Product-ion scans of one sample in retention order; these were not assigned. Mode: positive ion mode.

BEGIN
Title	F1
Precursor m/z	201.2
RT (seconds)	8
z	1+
132.1 = 100.0
150.1 = 54.2
178.2 = 21.0
160.1 = 17.9
116.1 = 17.1
173.2 = 8.1
114.1 = 7.9
134.1 = 7.3
156.1 = 5.9
178.1 = 4.7
73.0 = 4.3
133.1 = 4.1
60.1 = 3.3
END

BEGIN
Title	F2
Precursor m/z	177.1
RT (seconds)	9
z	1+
115.1 = 100.0
149.2 = 86.5
56.0 = 60.5
97.1 = 38.3
136.1 = 31.4
177.1 = 21.0
91.0 = 18.8
177.3 = 17.1
133.1 = 14.8
105.1 = 13.6
177.3 = 13.0
107.2 = 11.1
173.5 = 10.8
121.1 = 10.7
113.1 = 10.0
177.2 = 9.2
121.2 = 8.9
73.0 = 8.5
93.2 = 8.5
108.1 = 7.1
149.2 = 6.7
93.1 = 6.7
END

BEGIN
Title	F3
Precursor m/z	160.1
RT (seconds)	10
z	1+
132.1 = 100.0
150.1 = 56.9
114.1 = 32.6
73.0 = 26.6
57.0 = 17.1
91.0 = 14.5
116.1 = 10.1
60.1 = 7.7
134.1 = 5.0
155.1 = 4.8
71.0 = 4.6
END

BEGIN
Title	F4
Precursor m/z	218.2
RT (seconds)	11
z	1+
177.1 = 100.0
115.1 = 57.6
97.1 = 16.4
56.0 = 14.7
133.1 = 10.4
136.1 = 10.1
195.2 = 9.9
105.1 = 6.6
149.1 = 6.2
167.2 = 4.0
129.1 = 3.9
159.1 = 3.7
119.1 = 3.0
END

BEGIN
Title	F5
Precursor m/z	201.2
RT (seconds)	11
132.1 = 100.0
116.1 = 44.3
160.1 = 31.8
150.1 = 19.5
178.2 = 9.6
114.1 = 8.4
134.1 = 5.5
57.0 = 4.0
73.0 = 3.1
END

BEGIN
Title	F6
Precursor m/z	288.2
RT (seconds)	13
227.1 = 100.0
283.2 = 28.2
255.1 = 25.9
209.1 = 20.1
265.1 = 10.7
250.2 = 8.3
237.1 = 6.2
181.1 = 4.8
END

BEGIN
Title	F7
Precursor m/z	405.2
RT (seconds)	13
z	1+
319.1 = 100.0
364.2 = 58.9
292.1 = 50.6
337.1 = 48.0
309.1 = 35.5
320.1 = 24.7
382.2 = 17.5
173.5 = 14.9
310.1 = 11.3
247.1 = 10.7
202.1 = 9.1
264.1 = 8.4
173.5 = 6.8
220.1 = 6.5
149.2 = 6.4
365.2 = 6.3
291.1 = 5.7
323.1 = 4.7
307.9 = 4.5
228.8 = 4.3
295.1 = 4.1
338.1 = 4.1
END

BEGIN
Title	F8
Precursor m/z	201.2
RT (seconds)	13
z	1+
132.1 = 100.0
150.1 = 55.4
178.2 = 22.9
160.1 = 19.7
116.1 = 16.2
173.2 = 10.2
134.1 = 8.7
114.1 = 5.8
73.0 = 4.6
156.1 = 3.7
155.1 = 3.5
60.1 = 3.4
END

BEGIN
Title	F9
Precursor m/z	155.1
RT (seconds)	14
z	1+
114.1 = 100.0
73.0 = 91.9
91.0 = 67.9
132.1 = 28.9
109.1 = 8.2
155.3 = 3.5
END

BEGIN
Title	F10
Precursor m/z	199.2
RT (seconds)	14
130.1 = 100.0
74.2 = 69.7
148.1 = 57.6
199.4 = 28.7
176.2 = 23.8
158.1 = 21.7
158.1 = 17.3
114.1 = 16.3
100.2 = 15.0
158.3 = 12.6
173.5 = 12.3
132.1 = 8.6
171.2 = 8.1
115.1 = 7.7
55.1 = 7.6
69.1 = 6.7
83.2 = 6.4
116.1 = 5.9
93.2 = 5.3
117.1 = 5.3
139.2 = 5.1
81.2 = 4.8
END

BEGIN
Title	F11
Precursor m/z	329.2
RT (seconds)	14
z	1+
267.1 = 100.0
205.1 = 82.2
205.1 = 21.5
249.1 = 20.4
285.2 = 20.2
177.1 = 16.1
223.1 = 15.9
195.1 = 10.5
309.2 = 8.9
209.1 = 8.4
99.1 = 7.4
249.1 = 7.4
237.1 = 6.9
173.5 = 6.5
268.1 = 6.4
250.1 = 5.1
291.2 = 4.6
268.2 = 4.2
273.2 = 3.9
290.2 = 3.8
187.0 = 3.1
291.2 = 3.1
END

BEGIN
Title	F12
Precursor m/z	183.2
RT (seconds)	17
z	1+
114.1 = 100.0
132.1 = 53.2
73.0 = 21.3
160.1 = 19.0
142.1 = 14.9
119.1 = 14.7
57.0 = 13.0
91.0 = 11.4
155.1 = 8.0
142.1 = 4.5
END

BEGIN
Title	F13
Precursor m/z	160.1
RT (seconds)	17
132.1 = 100.0
114.1 = 31.7
116.1 = 25.0
150.1 = 22.6
57.0 = 16.8
73.0 = 15.6
91.0 = 13.0
60.1 = 7.7
71.0 = 4.2
134.1 = 3.4
END

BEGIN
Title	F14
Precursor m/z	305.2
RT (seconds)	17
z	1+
254.1 = 100.0
192.1 = 36.9
277.2 = 27.0
227.1 = 22.8
164.0 = 22.7
283.2 = 16.6
282.2 = 16.3
182.1 = 14.1
174.0 = 13.8
259.1 = 11.1
265.1 = 8.1
255.1 = 7.4
210.1 = 7.2
215.1 = 4.4
207.1 = 4.1
226.1 = 4.1
242.1 = 3.7
224.1 = 3.4
264.5 = 3.4
152.2 = 3.2
209.1 = 3.2
236.1 = 3.1
END

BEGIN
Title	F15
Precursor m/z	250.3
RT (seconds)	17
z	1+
232.3 = 100.0
204.3 = 45.0
250.3 = 31.8
105.1 = 30.4
124.1 = 15.9
168.1 = 15.4
173.5 = 9.5
150.1 = 9.3
222.3 = 7.1
203.3 = 6.2
168.1 = 5.5
177.2 = 4.8
206.3 = 4.6
130.1 = 4.5
186.2 = 4.1
191.2 = 4.0
82.0 = 3.8
186.1 = 3.1
250.4 = 3.1
215.7 = 3.1
96.2 = 3.0
104.2 = 3.0
END

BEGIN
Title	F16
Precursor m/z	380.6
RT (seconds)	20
251.3 = 100.0
233.3 = 71.3
250.3 = 50.1
232.3 = 46.5
173.5 = 36.6
307.2 = 27.7
335.2 = 22.6
289.1 = 12.0
317.2 = 10.6
71.2 = 9.5
115.2 = 7.2
234.3 = 6.1
290.2 = 5.3
104.3 = 5.1
89.1 = 5.0
138.7 = 4.9
237.1 = 4.9
163.2 = 4.8
371.1 = 4.7
155.2 = 4.5
74.4 = 4.4
END

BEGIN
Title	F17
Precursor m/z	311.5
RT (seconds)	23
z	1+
161.3 = 100.0
311.5 = 81.3
135.2 = 64.4
209.3 = 46.5
237.3 = 36.4
177.2 = 12.4
255.4 = 11.7
191.2 = 11.4
208.2 = 11.1
173.5 = 10.3
173.5 = 9.8
279.5 = 7.1
270.5 = 5.9
162.3 = 5.8
132.1 = 5.7
293.5 = 5.7
125.2 = 5.0
133.2 = 4.8
109.2 = 4.7
110.5 = 4.7
299.5 = 4.5
297.8 = 4.4
END

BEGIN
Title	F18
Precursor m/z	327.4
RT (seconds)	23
281.2 = 100.0
225.1 = 78.3
327.4 = 64.5
282.2 = 49.1
253.1 = 41.3
226.1 = 33.8
263.1 = 33.0
99.1 = 20.5
233.3 = 14.5
254.1 = 14.0
207.1 = 11.9
264.1 = 11.7
173.5 = 9.3
304.2 = 8.1
95.1 = 7.7
208.1 = 7.6
251.3 = 6.8
235.1 = 6.3
153.2 = 5.0
248.2 = 5.0
245.1 = 4.3
305.2 = 4.0
END

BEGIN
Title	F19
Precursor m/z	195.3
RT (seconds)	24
114.1 = 100.0
132.1 = 67.0
195.3 = 56.9
73.0 = 50.0
138.2 = 33.7
91.0 = 29.4
89.1 = 25.2
113.1 = 19.6
72.0 = 16.6
131.1 = 11.0
155.1 = 9.8
109.1 = 8.9
133.2 = 6.9
195.3 = 6.7
110.2 = 5.6
115.1 = 5.2
150.1 = 4.9
149.1 = 4.2
90.0 = 4.2
110.1 = 4.0
173.2 = 3.5
173.5 = 3.1
END

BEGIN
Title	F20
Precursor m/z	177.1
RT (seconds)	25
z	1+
149.2 = 100.0
115.1 = 71.1
56.0 = 49.7
177.1 = 12.7
121.1 = 11.7
91.0 = 11.7
173.5 = 10.5
136.1 = 10.2
154.1 = 8.5
177.3 = 8.2
105.1 = 8.2
133.1 = 8.1
113.1 = 8.1
173.5 = 7.5
137.1 = 7.4
129.1 = 6.8
138.1 = 6.6
136.2 = 6.5
149.2 = 6.2
73.0 = 5.7
177.2 = 5.2
107.2 = 5.1
END

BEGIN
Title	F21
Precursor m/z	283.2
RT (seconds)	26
232.1 = 100.0
260.2 = 81.8
209.1 = 71.3
237.1 = 66.0
283.5 = 39.9
95.2 = 30.1
227.1 = 21.1
81.2 = 20.9
211.1 = 20.2
242.1 = 18.3
83.2 = 15.5
109.2 = 15.0
67.1 = 14.0
69.1 = 13.5
283.5 = 13.0
250.2 = 12.9
283.2 = 12.4
193.1 = 12.2
57.1 = 11.9
97.2 = 11.2
265.5 = 10.3
71.2 = 10.2
END

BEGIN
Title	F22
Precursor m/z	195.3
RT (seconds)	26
114.1 = 100.0
73.0 = 33.3
132.1 = 24.1
91.0 = 23.1
195.3 = 16.2
138.2 = 10.0
113.1 = 7.4
89.1 = 5.7
72.0 = 4.4
155.1 = 3.7
END

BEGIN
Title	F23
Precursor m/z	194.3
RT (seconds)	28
112.1 = 100.0
130.1 = 77.4
135.2 = 75.6
194.3 = 66.1
71.0 = 47.7
89.0 = 26.8
71.0 = 17.0
58.1 = 13.4
153.1 = 12.7
149.2 = 10.0
107.2 = 8.7
107.1 = 7.9
113.1 = 5.9
173.5 = 4.9
138.2 = 4.3
148.1 = 4.3
89.1 = 4.2
171.2 = 4.2
173.5 = 3.5
115.1 = 3.4
72.0 = 3.4
135.2 = 3.2
END

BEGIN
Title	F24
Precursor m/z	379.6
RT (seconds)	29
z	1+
250.3 = 100.0
232.3 = 79.4
251.3 = 18.0
233.3 = 12.2
71.2 = 6.2
105.1 = 4.5
204.3 = 3.9
END

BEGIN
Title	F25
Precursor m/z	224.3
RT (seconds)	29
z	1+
114.1 = 100.0
142.1 = 58.7
160.1 = 22.7
132.1 = 16.3
224.4 = 12.0
98.1 = 11.5
57.0 = 9.2
93.2 = 6.8
73.0 = 5.2
165.2 = 4.2
91.0 = 3.8
END

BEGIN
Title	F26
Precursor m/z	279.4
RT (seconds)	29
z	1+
279.4 = 100.0
219.3 = 36.9
149.2 = 26.5
220.3 = 4.7
279.5 = 3.4
173.5 = 3.1
57.1 = 2.9
201.2 = 1.8
167.2 = 1.7
107.2 = 1.6
95.2 = 1.5
279.5 = 1.4
167.3 = 1.4
114.0 = 1.3
81.2 = 1.2
149.2 = 1.2
END

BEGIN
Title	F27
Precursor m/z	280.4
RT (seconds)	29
280.4 = 100.0
220.3 = 14.9
219.3 = 11.5
173.5 = 10.2
240.1 = 10.2
150.2 = 9.3
149.2 = 8.3
194.1 = 5.3
202.2 = 5.2
57.0 = 4.2
212.1 = 3.9
130.8 = 3.6
155.3 = 3.6
56.9 = 3.5
118.1 = 3.5
74.3 = 3.4
109.6 = 3.4
83.6 = 3.3
201.0 = 3.3
240.1 = 3.1
126.5 = 3.1
END

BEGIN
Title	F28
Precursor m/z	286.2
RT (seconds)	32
225.1 = 100.0
281.2 = 30.5
173.5 = 26.5
253.1 = 22.1
207.1 = 14.3
227.2 = 11.0
226.1 = 10.9
251.4 = 10.3
208.2 = 9.8
245.1 = 9.3
254.1 = 8.2
263.1 = 7.2
245.2 = 7.2
248.2 = 7.1
251.4 = 6.8
235.1 = 6.5
269.5 = 6.2
122.6 = 5.5
86.5 = 5.3
67.1 = 5.2
95.2 = 5.1
231.1 = 4.8
END

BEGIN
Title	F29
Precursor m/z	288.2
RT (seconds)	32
227.1 = 100.0
283.2 = 33.0
255.1 = 28.2
209.1 = 15.8
265.1 = 10.9
250.2 = 6.6
237.1 = 5.9
181.1 = 5.4
173.5 = 4.2
END

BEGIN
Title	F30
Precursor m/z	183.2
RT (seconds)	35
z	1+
114.1 = 100.0
132.1 = 57.2
73.0 = 22.6
160.1 = 20.4
57.0 = 13.1
119.1 = 12.0
142.1 = 12.0
91.0 = 11.6
155.1 = 7.5
142.1 = 4.5
END

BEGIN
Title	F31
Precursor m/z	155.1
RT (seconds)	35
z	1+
114.1 = 100.0
73.0 = 91.4
91.0 = 70.7
132.1 = 27.8
109.1 = 9.7
155.3 = 4.1
END

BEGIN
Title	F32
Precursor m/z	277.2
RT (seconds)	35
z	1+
254.1 = 100.0
192.1 = 62.5
164.0 = 36.1
277.2 = 24.8
182.1 = 21.9
174.0 = 21.2
210.1 = 9.2
173.5 = 9.0
215.1 = 8.2
214.1 = 6.3
242.1 = 6.0
112.0 = 4.1
236.1 = 3.5
216.1 = 3.4
233.1 = 3.2
187.1 = 3.1
224.1 = 3.1
END

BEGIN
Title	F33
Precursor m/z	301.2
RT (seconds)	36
237.1 = 100.0
209.1 = 57.3
255.1 = 29.2
227.1 = 21.4
260.2 = 12.8
232.1 = 12.4
191.1 = 11.1
219.1 = 10.7
250.2 = 5.2
234.1 = 3.9
278.2 = 3.3
173.5 = 3.2
END

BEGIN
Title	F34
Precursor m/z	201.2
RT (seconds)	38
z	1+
132.1 = 100.0
150.1 = 59.1
178.2 = 21.2
160.1 = 18.6
116.1 = 17.2
173.2 = 10.9
114.1 = 8.4
134.1 = 7.8
73.0 = 5.1
155.1 = 3.8
156.1 = 3.5
60.1 = 3.1
END

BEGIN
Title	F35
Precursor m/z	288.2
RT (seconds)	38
209.1 = 100.0
227.1 = 38.4
265.1 = 33.5
237.1 = 31.1
191.1 = 14.3
247.1 = 10.5
255.1 = 9.0
181.1 = 8.2
283.2 = 4.3
219.1 = 4.1
END

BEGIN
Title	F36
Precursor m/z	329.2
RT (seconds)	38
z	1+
283.2 = 100.0
227.1 = 77.6
255.1 = 37.7
265.1 = 35.7
209.1 = 13.6
237.1 = 9.6
306.2 = 8.2
284.2 = 6.2
250.2 = 5.9
END

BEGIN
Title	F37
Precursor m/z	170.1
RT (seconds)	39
115.1 = 100.0
129.1 = 57.9
56.0 = 38.2
97.1 = 33.3
170.3 = 20.7
147.1 = 16.7
93.1 = 6.9
92.1 = 4.4
138.1 = 3.9
129.1 = 3.5
71.0 = 3.4
170.3 = 3.3
170.3 = 3.2
170.2 = 3.1
END

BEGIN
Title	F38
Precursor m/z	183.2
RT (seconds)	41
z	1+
114.1 = 100.0
132.1 = 56.9
73.0 = 21.0
160.1 = 20.3
57.0 = 13.6
142.1 = 13.1
91.0 = 10.5
119.1 = 9.3
155.1 = 8.1
END

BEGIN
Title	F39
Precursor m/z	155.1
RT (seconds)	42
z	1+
114.1 = 100.0
73.0 = 95.4
91.0 = 70.3
132.1 = 26.6
109.1 = 9.1
155.3 = 4.0
END

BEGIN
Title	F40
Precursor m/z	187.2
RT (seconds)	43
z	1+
146.2 = 100.0
136.2 = 61.8
164.2 = 36.0
118.2 = 34.5
88.1 = 12.9
128.1 = 9.9
120.1 = 8.2
187.3 = 7.5
169.2 = 6.6
81.2 = 6.5
119.1 = 6.4
83.2 = 5.8
173.5 = 5.7
187.3 = 5.4
187.2 = 5.0
159.2 = 4.8
100.1 = 4.5
177.2 = 3.6
END

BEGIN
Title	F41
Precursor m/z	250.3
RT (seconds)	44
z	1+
232.3 = 100.0
204.3 = 37.6
105.1 = 29.9
250.3 = 28.1
177.2 = 10.6
225.2 = 10.4
227.1 = 10.2
91.1 = 9.9
173.5 = 8.7
203.3 = 6.8
168.1 = 6.7
124.1 = 6.0
222.3 = 5.7
250.4 = 3.7
199.1 = 3.6
207.1 = 3.6
99.1 = 3.1
223.2 = 3.0
END

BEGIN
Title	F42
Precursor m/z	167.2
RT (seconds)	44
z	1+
85.0 = 100.0
103.1 = 20.5
121.1 = 10.0
57.0 = 6.3
57.1 = 5.4
126.1 = 4.8
144.1 = 4.5
107.2 = 3.2
END

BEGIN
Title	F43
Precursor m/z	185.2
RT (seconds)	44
85.0 = 100.0
103.1 = 23.8
144.1 = 12.8
121.1 = 8.9
126.1 = 8.3
162.2 = 6.1
185.3 = 5.6
57.0 = 4.3
118.1 = 4.3
116.1 = 3.5
END

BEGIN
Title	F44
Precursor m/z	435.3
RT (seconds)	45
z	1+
221.2 = 100.0
91.1 = 91.6
289.2 = 84.5
173.5 = 10.1
299.4 = 7.8
85.1 = 3.5
411.5 = 3.2
351.8 = 3.0
END

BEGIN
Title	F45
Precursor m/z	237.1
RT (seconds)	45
91.1 = 100.0
237.3 = 26.6
173.1 = 16.5
191.2 = 11.3
237.4 = 10.2
127.1 = 8.2
173.5 = 7.9
145.1 = 6.9
155.1 = 6.7
132.1 = 6.5
150.1 = 6.4
173.5 = 6.0
87.1 = 5.2
176.1 = 4.7
93.7 = 4.6
155.1 = 4.5
127.8 = 4.5
92.7 = 4.4
156.5 = 4.3
191.3 = 4.3
79.1 = 4.1
83.4 = 3.7
END

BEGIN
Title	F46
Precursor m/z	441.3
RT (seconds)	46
91.1 = 100.0
441.6 = 70.6
159.1 = 52.1
227.2 = 31.9
395.4 = 27.7
237.1 = 7.6
279.4 = 6.6
305.2 = 5.9
413.4 = 5.6
277.4 = 4.4
173.5 = 4.0
335.3 = 3.5
157.2 = 3.0
END

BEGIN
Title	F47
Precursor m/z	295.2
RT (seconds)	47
91.1 = 100.0
159.1 = 27.1
81.0 = 22.9
166.2 = 8.9
227.2 = 7.7
74.1 = 6.0
295.4 = 5.4
END

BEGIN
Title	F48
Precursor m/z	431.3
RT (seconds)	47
363.4 = 100.0
227.2 = 17.3
91.1 = 13.0
159.1 = 11.3
364.4 = 6.3
END

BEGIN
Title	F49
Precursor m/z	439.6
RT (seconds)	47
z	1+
439.6 = 100.0
277.4 = 19.8
278.4 = 1.5
439.5 = 0.6
END

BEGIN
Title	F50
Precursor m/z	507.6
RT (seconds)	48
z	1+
439.6 = 100.0
440.6 = 27.7
309.3 = 11.1
471.5 = 7.0
277.4 = 4.1
207.2 = 3.1
END

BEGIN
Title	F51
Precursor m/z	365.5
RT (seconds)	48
365.5 = 100.0
365.4 = 17.4
203.3 = 7.7
173.5 = 2.0
81.0 = 2.0
273.3 = 1.1
185.2 = 1.0
83.0 = 0.8
329.3 = 0.5
204.3 = 0.4
201.2 = 0.4
351.3 = 0.3
106.0 = 0.3
160.9 = 0.3
166.0 = 0.3
294.3 = 0.3
91.0 = 0.3
299.7 = 0.3
91.1 = 0.3
195.2 = 0.3
118.0 = 0.3
END

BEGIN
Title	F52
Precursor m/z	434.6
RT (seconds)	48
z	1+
163.2 = 100.0
93.1 = 81.0
145.2 = 81.0
255.4 = 58.7
85.1 = 58.3
91.1 = 57.7
127.2 = 41.0
97.1 = 31.1
75.1 = 30.4
73.1 = 7.3
103.1 = 7.0
164.2 = 5.8
256.4 = 5.1
146.2 = 4.8
173.5 = 4.6
325.4 = 4.1
397.4 = 3.6
99.1 = 3.4
END

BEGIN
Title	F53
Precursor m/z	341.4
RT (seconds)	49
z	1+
115.2 = 100.0
341.4 = 49.1
231.2 = 32.4
249.3 = 23.9
149.2 = 9.6
213.2 = 6.4
116.2 = 3.2
END

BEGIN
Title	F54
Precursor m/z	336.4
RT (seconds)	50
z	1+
93.1 = 100.0
191.2 = 56.6
75.1 = 55.2
127.2 = 27.2
209.2 = 26.7
109.1 = 23.4
265.3 = 16.7
277.4 = 9.2
319.4 = 8.6
85.1 = 8.4
110.1 = 7.1
99.1 = 6.7
81.1 = 6.6
336.4 = 5.0
110.2 = 4.9
226.3 = 4.8
173.5 = 4.2
97.1 = 3.6
227.2 = 3.4
192.2 = 3.2
END

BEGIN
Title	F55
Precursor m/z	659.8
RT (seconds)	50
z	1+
341.4 = 100.0
319.4 = 29.1
115.2 = 28.1
93.1 = 15.7
231.2 = 11.9
342.4 = 10.8
249.3 = 7.9
173.5 = 7.6
191.2 = 6.5
265.3 = 5.7
163.2 = 3.2
145.2 = 3.1
127.2 = 3.0
END

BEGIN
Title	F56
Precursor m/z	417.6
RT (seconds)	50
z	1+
163.2 = 100.0
93.1 = 92.5
91.1 = 81.2
85.1 = 80.5
145.2 = 79.0
75.1 = 54.9
127.2 = 46.7
97.1 = 43.8
201.3 = 31.4
401.6 = 24.2
377.4 = 19.5
255.4 = 18.5
129.2 = 16.4
111.2 = 13.6
73.1 = 11.5
101.2 = 9.1
103.1 = 8.9
147.2 = 8.9
379.4 = 7.3
173.5 = 6.6
183.3 = 6.2
358.4 = 4.6
END

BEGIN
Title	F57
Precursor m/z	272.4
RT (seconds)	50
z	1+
91.1 = 100.0
93.1 = 94.8
85.1 = 91.5
61.1 = 62.9
272.5 = 57.8
57.1 = 56.7
145.2 = 54.3
272.4 = 52.2
163.2 = 51.4
75.1 = 49.0
127.2 = 48.3
97.1 = 45.2
126.2 = 44.3
228.4 = 41.2
254.4 = 29.9
73.1 = 23.8
272.4 = 19.7
100.2 = 18.9
70.1 = 11.5
156.2 = 10.7
129.2 = 9.1
114.2 = 8.7
END

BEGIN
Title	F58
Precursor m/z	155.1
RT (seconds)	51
114.1 = 100.0
73.0 = 78.4
155.3 = 73.8
91.0 = 65.4
132.1 = 21.4
137.2 = 12.6
155.2 = 12.2
109.1 = 7.7
155.3 = 6.9
137.2 = 4.9
97.2 = 4.1
70.1 = 3.9
95.2 = 3.9
138.2 = 3.7
109.2 = 3.3
END

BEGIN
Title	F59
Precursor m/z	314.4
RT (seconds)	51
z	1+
136.2 = 100.0
97.1 = 44.1
314.4 = 13.0
164.2 = 5.7
296.4 = 4.9
314.5 = 4.6
END

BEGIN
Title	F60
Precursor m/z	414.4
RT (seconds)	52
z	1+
373.4 = 100.0
199.2 = 24.2
233.2 = 20.7
165.1 = 20.2
263.2 = 20.2
299.2 = 17.3
231.2 = 13.9
313.3 = 13.1
207.2 = 12.6
281.2 = 11.3
337.3 = 11.1
374.4 = 10.1
386.4 = 8.7
355.3 = 7.0
219.2 = 6.1
273.3 = 5.2
271.2 = 4.5
173.5 = 4.4
245.3 = 4.3
379.4 = 3.2
END

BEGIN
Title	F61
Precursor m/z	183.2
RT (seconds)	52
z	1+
114.1 = 100.0
132.1 = 17.6
142.1 = 16.4
57.0 = 14.9
73.0 = 10.4
183.3 = 8.8
119.1 = 8.6
91.0 = 8.2
160.1 = 7.4
183.3 = 4.8
98.1 = 4.7
142.1 = 3.3
END

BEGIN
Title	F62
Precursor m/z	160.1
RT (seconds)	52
132.1 = 100.0
114.1 = 36.4
116.1 = 26.0
101.2 = 21.1
57.0 = 19.6
150.1 = 17.8
73.0 = 16.0
91.0 = 15.0
59.1 = 11.3
160.3 = 11.1
160.2 = 10.5
60.1 = 8.2
86.1 = 8.0
160.3 = 6.9
160.3 = 5.0
100.2 = 4.9
146.8 = 4.8
71.0 = 4.0
118.2 = 3.5
56.1 = 3.4
89.1 = 3.4
114.2 = 3.0
END

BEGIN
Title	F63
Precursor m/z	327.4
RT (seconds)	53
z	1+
286.4 = 100.0
327.4 = 96.6
99.1 = 34.2
233.3 = 24.1
173.5 = 20.2
281.2 = 17.5
225.1 = 16.1
153.2 = 10.7
251.3 = 9.6
95.1 = 9.6
282.2 = 8.3
327.5 = 8.2
327.5 = 7.1
281.2 = 6.6
226.1 = 6.0
95.1 = 5.5
263.1 = 5.5
228.3 = 5.5
327.6 = 5.2
327.5 = 5.2
178.2 = 5.0
264.1 = 4.1
END

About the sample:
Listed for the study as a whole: Synechococcus, environmental samples
MS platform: Orbitrap ID-X
Sample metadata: material: algal extract; method: Orbitrap ID-X, positive mode, MS2; extract: PPL solid-phase extraction
Title: DOM Interlab-LCMS 2021 - lab13
Accession: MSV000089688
